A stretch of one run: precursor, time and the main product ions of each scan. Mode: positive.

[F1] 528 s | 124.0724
mz <- c(106.059, 107.056, 124.073)
ab <- c(14, 11, 100)

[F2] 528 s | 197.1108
mz <- c(83.038, 100.064, 103.041, 112.050, 122.096, 124.098, 126.112, 137.050, 154.054, 169.117, 195.079, 197.113)
ab <- c(8, 5, 7, 6, 5, 5, 6, 8, 5, 12, 3, 100)

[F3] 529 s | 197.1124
mz <- c(111.288, 154.059, 197.111)
ab <- c(9, 13, 100)

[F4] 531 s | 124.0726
mz <- c(83.050, 104.041, 106.037, 106.060, 107.043, 108.068, 124.072)
ab <- c(7, 6, 4, 11, 5, 5, 100)

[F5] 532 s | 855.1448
mz <- c(167.041, 223.041, 225.024, 227.024, 239.078, 248.975, 266.976, 281.029, 283.020, 284.015, 284.982, 285.988, 286.993, 297.059, 299.040, 300.040, 301.039, 302.034, 355.045, 356.045, 357.047, 359.002, 359.998, 371.076, 372.078, 373.074, 374.076, 429.055, 430.054, 431.063, 445.095, 446.089, 447.089, 503.082, 506.081, 855.147)
ab <- c(6, 12, 7, 6, 3, 3, 15, 4, 6, 4, 5, 7, 4, 3, 15, 9, 6, 3, 23, 8, 15, 4, 4, 22, 23, 18, 5, 8, 9, 9, 9, 12, 10, 3, 3, 100)

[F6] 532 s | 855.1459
mz <- c(149.030, 208.990, 223.046, 224.046, 225.026, 226.023, 227.014, 240.072, 269.948, 281.033, 283.010, 284.793, 284.997, 286.988, 297.073, 298.063, 299.039, 300.043, 301.039, 355.045, 356.049, 357.041, 359.002, 371.076, 372.079, 373.075, 415.014, 429.054, 430.058, 431.070, 445.086, 446.088, 447.080, 504.073, 685.426, 855.145)
ab <- c(4, 3, 5, 4, 13, 3, 3, 3, 3, 4, 7, 2, 9, 3, 6, 5, 15, 9, 3, 17, 4, 7, 4, 20, 12, 9, 2, 3, 8, 3, 4, 8, 8, 3, 3, 100)

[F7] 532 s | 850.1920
mz <- c(91.045, 167.035, 190.883, 192.972, 208.897, 210.010, 223.046, 225.025, 226.023, 266.980, 269.964, 281.028, 283.013, 284.986, 285.986, 297.061, 298.055, 299.038, 300.043, 301.038, 324.947, 342.973, 355.041, 356.040, 358.051, 358.999, 359.992, 371.073, 372.078, 373.070, 374.073, 429.061, 445.085, 446.092, 504.079, 577.077)
ab <- c(8, 18, 12, 9, 10, 11, 43, 53, 17, 8, 11, 8, 15, 44, 16, 12, 8, 70, 29, 20, 8, 20, 75, 33, 8, 29, 9, 100, 32, 9, 18, 34, 69, 23, 20, 9)

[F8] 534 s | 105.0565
mz <- c(77.026, 95.038, 103.039, 105.057)
ab <- c(12, 7, 12, 100)

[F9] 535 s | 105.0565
mz <- c(79.044, 103.042, 105.057)
ab <- c(11, 11, 100)

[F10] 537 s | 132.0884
mz <- c(86.084, 87.084, 87.989, 111.006, 121.944, 132.089)
ab <- c(100, 7, 7, 5, 3, 35)

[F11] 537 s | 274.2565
mz <- c(84.068, 86.084, 181.065, 190.886, 194.946, 203.127, 228.082, 271.123, 274.256)
ab <- c(17, 11, 11, 11, 20, 14, 13, 9, 100)

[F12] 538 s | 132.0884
mz <- c(86.083, 88.028, 97.993, 116.056, 121.953, 132.088)
ab <- c(100, 8, 9, 5, 4, 46)

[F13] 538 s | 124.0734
mz <- c(83.048, 106.072, 124.073)
ab <- c(4, 6, 100)

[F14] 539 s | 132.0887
mz <- c(86.083, 87.088, 97.996, 109.007, 110.003, 116.018, 121.955, 123.952, 132.087)
ab <- c(100, 13, 6, 8, 6, 6, 5, 3, 37)

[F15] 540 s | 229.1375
mz <- c(80.933, 93.056, 97.083, 125.055, 142.047, 145.943, 166.156, 181.072, 193.141, 211.089, 211.983, 229.137)
ab <- c(12, 6, 5, 6, 6, 7, 8, 6, 10, 9, 9, 100)

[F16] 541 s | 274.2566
mz <- c(102.081, 107.956, 254.231, 274.255)
ab <- c(8, 9, 6, 100)

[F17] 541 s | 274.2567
mz <- c(80.935, 86.085, 100.062, 147.070, 184.123, 217.128, 267.034, 274.254)
ab <- c(11, 11, 9, 12, 9, 10, 11, 100)

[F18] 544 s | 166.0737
mz <- c(77.024, 120.068, 121.069, 123.076, 124.073, 125.079, 139.106)
ab <- c(5, 100, 6, 8, 11, 5, 6)

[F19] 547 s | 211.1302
mz <- c(80.039, 84.040, 86.084, 98.051, 125.057, 127.078, 137.087, 138.105, 152.058, 166.145, 167.982, 168.122, 211.132)
ab <- c(7, 5, 27, 7, 6, 7, 12, 5, 5, 5, 8, 7, 100)

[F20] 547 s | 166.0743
mz <- c(92.051, 93.057, 107.046, 120.068, 121.072, 124.086, 132.045, 139.103, 150.086)
ab <- c(7, 6, 5, 100, 15, 14, 8, 9, 7)

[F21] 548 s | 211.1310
mz <- c(86.085, 114.078, 123.071, 135.104, 138.115, 153.054, 154.054, 155.128, 183.140, 211.131)
ab <- c(15, 6, 4, 5, 7, 5, 5, 3, 5, 100)

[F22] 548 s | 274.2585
mz <- c(88.064, 102.074, 106.079, 107.955, 202.069, 231.105, 231.129, 235.094, 254.231, 256.901, 272.239, 274.259)
ab <- c(25, 5, 12, 6, 4, 5, 7, 6, 7, 4, 4, 100)

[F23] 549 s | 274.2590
mz <- c(106.076, 148.076, 162.899, 178.892, 233.120, 238.058, 256.249, 272.079, 274.259)
ab <- c(5, 4, 8, 5, 8, 5, 5, 5, 100)

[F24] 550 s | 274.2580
mz <- c(88.065, 106.074, 106.940, 107.958, 157.122, 178.063, 178.889, 195.914, 198.113, 227.208, 237.082, 238.058, 244.096, 256.149, 256.249, 274.258)
ab <- c(8, 6, 7, 9, 7, 9, 4, 6, 5, 9, 6, 4, 5, 5, 6, 100)

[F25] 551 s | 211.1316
mz <- c(84.043, 86.076, 98.053, 112.915, 114.083, 123.106, 127.076, 155.095, 211.131)
ab <- c(10, 8, 9, 10, 11, 6, 7, 8, 100)

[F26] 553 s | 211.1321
mz <- c(98.049, 114.082, 119.023, 135.104, 138.064, 154.059, 166.142, 183.137, 195.074, 211.133)
ab <- c(17, 5, 5, 10, 4, 4, 4, 5, 6, 100)

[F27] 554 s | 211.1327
mz <- c(86.084, 95.036, 99.032, 114.049, 114.077, 135.105, 137.085, 140.134, 166.085, 170.921, 183.141, 211.132)
ab <- c(16, 4, 8, 9, 8, 17, 13, 7, 9, 11, 6, 100)

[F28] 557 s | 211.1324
mz <- c(83.074, 113.052, 125.061, 138.114, 151.102, 152.047, 168.067, 168.129, 170.177, 175.096, 183.136, 194.104, 195.080, 211.133)
ab <- c(9, 9, 6, 6, 16, 6, 8, 6, 10, 7, 10, 5, 13, 100)

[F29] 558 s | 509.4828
mz <- c(80.937, 104.040, 105.027, 253.254, 254.236, 254.972, 255.237, 256.241, 271.261, 272.261, 281.280, 282.269, 283.268, 293.110, 299.294, 300.296, 372.149, 509.482)
ab <- c(5, 3, 4, 23, 100, 3, 10, 3, 60, 10, 27, 85, 20, 3, 34, 19, 4, 49)

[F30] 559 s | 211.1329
mz <- c(84.034, 86.083, 104.040, 109.090, 124.068, 126.068, 135.109, 138.116, 141.127, 154.060, 154.120, 166.116, 168.061, 184.143, 195.090, 211.132)
ab <- c(7, 8, 6, 6, 6, 5, 5, 5, 8, 5, 4, 6, 5, 12, 13, 100)

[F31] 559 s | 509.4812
mz <- c(95.081, 139.151, 210.145, 222.969, 224.226, 227.205, 229.224, 242.881, 243.235, 253.255, 254.237, 255.234, 256.254, 271.261, 272.234, 272.260, 281.281, 282.269, 283.271, 284.980, 289.139, 297.992, 298.784, 299.258, 299.296, 300.299, 301.378, 310.296, 311.303, 327.308, 337.126, 340.117, 340.143, 459.860, 467.326, 507.312)
ab <- c(5, 4, 6, 4, 4, 3, 3, 4, 7, 11, 96, 8, 3, 43, 3, 4, 12, 100, 20, 3, 3, 4, 5, 4, 53, 3, 3, 12, 5, 4, 4, 4, 7, 5, 4, 4)

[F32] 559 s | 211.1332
mz <- c(86.084, 98.050, 111.082, 121.055, 138.113, 139.117, 153.064, 154.059, 154.133, 166.113, 170.181, 183.145, 211.133)
ab <- c(4, 9, 8, 4, 6, 8, 7, 6, 5, 3, 4, 9, 100)

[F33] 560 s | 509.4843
mz <- c(123.929, 141.093, 200.955, 213.111, 225.223, 226.226, 253.251, 254.147, 254.235, 255.241, 257.287, 271.222, 271.259, 272.276, 273.924, 281.282, 282.117, 282.269, 283.194, 283.272, 299.290, 300.304, 301.309, 309.317, 310.302, 311.292, 324.801, 327.320, 339.065, 342.757, 344.095, 429.273, 509.481)
ab <- c(8, 5, 4, 5, 4, 5, 18, 6, 99, 35, 3, 6, 17, 5, 6, 17, 10, 100, 4, 18, 57, 8, 5, 4, 8, 6, 5, 11, 4, 5, 3, 4, 57)

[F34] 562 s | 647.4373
mz <- c(85.092, 95.040, 115.043, 117.074, 119.070, 132.083, 133.099, 147.105, 154.064, 159.009, 170.996, 173.141, 186.121, 189.157, 235.042, 245.067, 282.803, 284.814, 291.101, 292.106, 299.252, 329.030, 347.164, 347.339, 378.113, 388.194, 403.235, 406.220, 423.216, 441.273, 480.259, 537.410, 537.472, 539.146, 588.526, 647.433)
ab <- c(4, 2, 3, 3, 3, 2, 9, 14, 2, 2, 3, 4, 3, 2, 11, 3, 2, 2, 15, 4, 3, 2, 12, 4, 2, 2, 3, 2, 3, 7, 2, 3, 3, 2, 2, 100)

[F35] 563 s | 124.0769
mz <- c(83.048, 84.035, 102.929, 104.046, 106.061, 124.077)
ab <- c(5, 4, 2, 4, 3, 100)

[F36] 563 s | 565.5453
mz <- c(90.965, 190.890, 209.196, 279.055, 281.284, 281.314, 282.268, 283.274, 284.280, 296.298, 299.294, 300.299, 301.275, 308.317, 309.308, 310.299, 311.297, 311.831, 327.325, 328.349, 378.116, 401.217, 427.176, 437.246, 563.350, 565.550)
ab <- c(4, 4, 4, 4, 15, 5, 95, 24, 6, 4, 24, 10, 4, 4, 23, 100, 11, 4, 33, 5, 3, 4, 3, 4, 3, 41)

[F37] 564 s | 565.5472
mz <- c(281.281, 282.268, 283.274, 299.291, 300.295, 309.315, 310.298, 311.301, 327.325, 328.329, 565.544)
ab <- c(23, 81, 19, 24, 6, 15, 100, 22, 14, 5, 38)

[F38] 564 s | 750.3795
mz <- c(173.127, 191.133, 192.146, 219.085, 237.078, 240.021, 269.084, 270.966, 271.082, 273.063, 299.015, 317.027, 371.174, 387.195, 410.202, 441.289, 448.138, 472.138, 473.148, 487.156, 523.194, 631.415, 637.260, 653.291, 654.291, 656.305, 693.323, 694.354, 695.326, 708.049, 709.357, 710.358, 711.355, 712.353, 713.353, 750.383)
ab <- c(6, 7, 3, 13, 5, 5, 4, 3, 5, 4, 5, 5, 4, 4, 4, 3, 3, 6, 4, 5, 3, 7, 4, 9, 3, 4, 26, 3, 17, 4, 100, 58, 60, 20, 6, 8)

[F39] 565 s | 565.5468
mz <- c(281.283, 282.270, 283.272, 299.294, 300.300, 309.315, 310.300, 311.301, 327.326, 328.326, 565.548)
ab <- c(35, 100, 16, 64, 10, 40, 96, 24, 40, 15, 98)

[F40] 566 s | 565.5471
mz <- c(281.285, 282.269, 283.272, 299.295, 300.299, 309.315, 310.299, 311.302, 312.305, 327.326, 328.329, 547.537, 565.548)
ab <- c(27, 100, 22, 55, 14, 33, 91, 35, 4, 50, 8, 5, 97)

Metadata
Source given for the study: Homo sapiens
Instrument: maXis
This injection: strain: Campylobacter coli JV20; medium: tryptic soy broth; material: culture supernatant; method: C18 reverse phase, positive ESI, maXis Impact HD; extract: SPE, 100% methanol elution; setting: aerobic
Data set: HMP cultures full set
